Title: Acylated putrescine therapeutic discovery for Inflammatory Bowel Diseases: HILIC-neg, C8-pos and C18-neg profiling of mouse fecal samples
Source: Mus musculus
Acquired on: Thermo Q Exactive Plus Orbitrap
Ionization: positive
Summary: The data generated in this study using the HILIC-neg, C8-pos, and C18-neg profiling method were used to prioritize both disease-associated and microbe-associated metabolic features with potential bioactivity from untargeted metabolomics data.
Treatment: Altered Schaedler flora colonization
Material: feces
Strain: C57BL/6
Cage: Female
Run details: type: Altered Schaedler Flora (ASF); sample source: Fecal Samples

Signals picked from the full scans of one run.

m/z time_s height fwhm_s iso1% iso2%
247.242 321 1.5e6 4 - -
379.282 321 2.2e7 7 22 3
717.545 321 3.1e6 5 42 12
566.349 321 1.8e6 4 36 -
388.341 321 1.6e6 4 27 -
540.447 321 1.3e6 4 35 -
464.314 322 2.0e6 4 27 -
346.274 322 2.5e6 5 - -
298.274 324 5.0e6 4 20 -
322.274 324 4.1e6 3 - -
599.435 324 3.0e6 3 38 9
319.195 324 2.4e6 5 21 -
379.264 324 2.3e6 5 23 -
327.229 324 1.3e6 3 21 -
303.229 324 2.3e6 3 21 -
445.368 324 1.2e6 4 27 -
325.211 324 4.7e6 4 18 2
605.452 324 1.5e6 3 38 -
621.417 324 2.3e6 4 - -
336.326 325 1.3e6 6 - -
363.253 326 9.0e6 6 24 3
546.353 326 4.1e6 4 26 -
524.372 326 3.2e7 4 29 -
526.378 327 1.7e6 4 - -
482.324 328 4.1e6 4 25 5
566.349 329 1.3e6 7 32 -
408.309 332 4.6e6 4 23 4
417.369 332 1.2e6 5 27 4
367.282 333 2.1e7 5 22 3
345.300 333 9.9e6 4 21 3
327.290 333 4.1e6 4 23 3
362.327 333 4.0e6 5 22 -
485.361 333 2.4e6 4 31 6
580.365 333 1.4e6 4 30 6
427.358 334 1.7e6 5 32 5
445.368 336 1.6e6 6 32 5
550.387 336 1.2e6 4 32 -
301.212 337 1.3e6 3 20 -
551.435 337 1.3e6 3 35 -
236.072 339 9.7e6 23 11 5
228.196 340 6.3e6 13 15 -
244.191 340 1.7e6 6 15 -
242.212 340 1.6e6 14 16 -
408.309 341 4.3e6 5 24 -
417.369 341 1.8e6 4 25 4
315.337 342 1.7e6 5 21 3
338.342 342 1.6e6 12 - -
284.295 342 5.8e7 5 19 2
497.378 342 1.6e6 6 30 -
567.583 342 1.6e6 4 43 8
306.277 342 8.8e6 6 20 2
519.360 342 2.1e6 5 32 5
406.329 342 1.4e6 4 26 -
384.347 342 1.2e6 6 27 5
589.565 343 1.7e6 3 36 9
594.380 345 2.7e6 3 35 -
327.227 348 2.4e6 2 20 -
321.210 348 1.4e6 3 23 -
603.466 348 1.2e6 3 37 10
407.294 348 2.1e6 3 25 -
449.285 349 1.5e6 3 24 -
765.603 349 1.3e6 2 47 10
783.663 349 1.8e6 4 - -
401.343 349 2.5e6 9 - -
402.338 350 1.0e7 9 30 -
466.329 350 4.9e6 4 24 -
385.311 350 1.2e6 4 - -
742.637 351 3.7e7 7 - -
310.310 351 6.8e6 6 29 -
746.595 351 4.2e6 6 - -
376.342 352 6.2e8 6 - -
381.297 352 2.8e8 7 24 3
342.308 352 1.2e8 5 12 1
739.606 352 1.2e8 6 48 11
361.322 352 4.2e7 5 10 2
747.592 352 1.9e7 5 44 12
268.272 352 8.9e6 6 11 -
397.272 352 6.3e6 9 26 -
769.574 352 4.8e6 4 61 -
299.295 352 4.8e6 6 27 -
744.643 352 4.5e6 7 - -
802.580 352 1.9e6 5 32 -
768.578 352 1.2e6 4 - -
737.601 352 1.8e6 3 - -
249.258 352 8.0e6 5 20 -
557.444 352 4.5e6 3 66 -
267.268 352 4.6e7 6 - -
285.279 352 1.7e7 5 - -
359.316 353 1.4e9 6 23 -
341.305 353 5.4e8 6 - -
377.346 353 1.4e8 6 14 2
741.641 353 8.1e6 7 - -
736.597 353 3.7e6 3 113 -
743.640 353 1.7e7 7 - -
360.295 353 2.1e6 5 - -
286.282 353 3.1e6 5 - -
707.600 354 1.3e6 6 45 -
801.576 354 3.8e6 5 - -
391.361 355 2.9e6 10 - -
443.269 355 2.2e6 10 - -
390.358 356 1.2e7 11 - -
416.354 356 4.4e6 11 23 -
449.285 356 1.5e6 5 - -
756.653 356 1.5e6 5 46 16
415.357 358 2.0e6 5 - -
460.415 359 3.4e6 4 35 6
594.380 359 2.6e6 8 35 -
391.285 363 1.7e7 4 27 4
413.267 363 5.3e6 4 26 4
422.327 363 1.6e6 4 30 4
336.326 365 4.4e6 4 23 2
358.308 365 1.8e6 4 - -
369.352 368 5.2e6 5 29 5
371.316 369 2.4e6 5 24 3
469.366 370 4.5e6 5 32 6
429.373 370 3.9e6 5 31 5
478.426 370 1.3e6 4 33 7
463.319 372 1.6e6 4 34 5
395.314 373 1.4e6 4 24 3
353.267 377 4.4e6 28 22 -
326.306 377 1.9e6 4 - -
237.075 378 1.2e6 28 5 6
309.279 378 2.0e6 4 22 2
427.358 379 1.5e6 5 - -
365.303 380 1.6e6 4 24 -
367.319 381 4.3e6 4 25 3
345.337 382 1.3e6 4 23 3
383.368 382 1.2e6 5 30 -
312.326 383 3.9e6 4 21 2
597.413 387 4.7e6 5 39 9
592.458 387 1.7e6 5 36 8
451.355 387 1.4e6 5 33 -
429.373 389 4.0e6 5 32 5
494.361 389 1.3e6 3 26 -
360.324 390 4.6e7 5 25 3
701.619 390 9.8e6 4 50 12
370.387 390 3.9e6 5 - -
376.298 390 2.2e6 5 - -
573.406 390 1.5e6 5 36 10
338.342 390 2.4e8 5 24 -
675.676 390 2.2e7 3 48 12
697.658 390 9.0e6 3 51 12
321.315 390 2.2e6 5 - -
723.601 390 1.2e6 3 50 -
369.384 391 1.5e7 5 - -
340.348 391 6.7e6 5 8 -
551.424 391 2.9e6 6 - -
746.664 392 4.6e6 4 48 15
681.651 392 2.1e6 3 45 10
431.389 392 1.3e6 4 30 -
404.374 393 1.2e7 4 27 5
622.445 393 6.0e7 4 36 8
409.329 393 2.8e7 4 26 4
387.347 393 1.8e7 4 26 3
369.336 393 5.3e6 4 26 3
644.426 393 2.7e6 4 - -
795.669 393 1.9e6 3 - -
425.303 393 1.5e6 4 24 -
488.446 393 5.8e6 4 35 6
418.389 394 1.4e6 4 28 -
585.413 395 7.2e6 5 40 9
580.458 395 4.3e6 4 39 9
383.367 395 3.2e6 5 33 5
419.316 398 7.3e6 10 28 5
592.458 398 1.4e6 4 44 11
597.413 398 3.5e6 4 39 -
441.298 399 3.3e6 9 28 4
512.504 402 2.5e6 4 39 8
587.429 406 1.6e6 4 37 9
599.428 410 2.5e7 6 38 8
594.474 410 1.4e7 5 39 8
397.383 410 1.1e7 5 32 5
568.428 410 1.7e6 10 - -
812.511 410 1.6e6 6 50 15
615.403 410 1.5e6 6 37 12
551.425 415 2.0e6 5 43 10
601.445 421 6.5e6 5 38 9
596.489 422 2.1e6 4 38 10
479.386 422 1.5e6 5 35 -
439.394 422 1.5e6 5 34 7
373.368 422 1.3e6 3 25 4
395.350 423 4.4e6 4 - -
340.358 424 7.1e6 4 24 3
362.340 424 1.3e6 5 27 -
516.478 426 1.5e6 4 - -
388.355 429 1.6e6 4 24 -
366.373 430 4.7e6 4 27 -
431.353 431 1.5e6 4 34 4
385.347 432 6.0e6 4 29 5
437.361 433 5.6e6 4 27 4
415.379 433 1.8e6 4 23 -
540.536 433 3.0e6 6 37 8
432.405 433 1.9e6 4 - -
469.366 436 2.9e6 4 32 6
429.373 436 4.4e6 4 33 6
411.363 440 7.2e6 5 32 5
433.345 440 1.7e6 4 33 6
399.363 447 1.8e7 4 29 5
421.345 447 3.2e6 4 31 5
237.075 448 1.2e6 135 - -
